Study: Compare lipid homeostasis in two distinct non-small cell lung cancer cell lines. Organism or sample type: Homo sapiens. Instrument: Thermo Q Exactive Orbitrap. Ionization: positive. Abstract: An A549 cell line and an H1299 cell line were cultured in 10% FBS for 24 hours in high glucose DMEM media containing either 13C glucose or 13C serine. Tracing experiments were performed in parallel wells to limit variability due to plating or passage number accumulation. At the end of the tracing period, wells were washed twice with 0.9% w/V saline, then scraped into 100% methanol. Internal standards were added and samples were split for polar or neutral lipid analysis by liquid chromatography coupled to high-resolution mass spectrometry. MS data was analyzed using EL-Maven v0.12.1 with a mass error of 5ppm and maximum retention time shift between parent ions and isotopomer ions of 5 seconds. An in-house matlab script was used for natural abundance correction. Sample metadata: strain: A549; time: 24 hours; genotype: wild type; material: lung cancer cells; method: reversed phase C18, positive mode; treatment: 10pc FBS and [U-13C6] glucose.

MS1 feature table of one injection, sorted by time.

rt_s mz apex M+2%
679 935.6304 3.5e5 -
680 789.5820 3.4e6 -
680 790.5862 3.0e6 -
680 788.5788 2.6e6 -
680 748.5880 2.6e6 -
680 810.5243 2.0e6 -
680 513.3022 1.7e6 -
680 864.6932 1.1e6 -
680 744.4932 9.3e5 -
680 821.5609 8.8e5 -
680 760.4896 7.6e5 -
680 823.5647 7.6e5 -
680 711.9446 6.5e5 -
680 796.5112 6.3e5 -
680 799.5204 5.9e5 -
680 777.6255 5.1e5 -
680 779.6285 4.5e5 -
680 782.6436 3.7e5 -
681 681.5762 1.7e6 -
681 1440.8916 1.5e6 -
681 531.3131 1.5e6 -
681 548.3396 1.1e6 -
681 720.9495 8.8e5 -
681 786.4788 7.9e5 -
681 795.5065 6.2e5 -
681 686.5565 6.2e5 -
681 774.6138 5.7e5 -
681 702.5065 5.5e5 -
681 789.4854 5.1e5 -
681 798.5199 5.0e5 -
681 750.5434 4.1e5 -
681 637.5506 3.5e5 -
681 284.2940 3.4e5 -
681 768.5517 3.2e6 -
681 738.5052 2.9e6 -
681 769.5461 2.7e6 -
681 771.5610 2.2e6 -
681 648.5820 1.3e6 -
681 1462.8766 1.1e6 34
681 852.5504 9.8e5 -
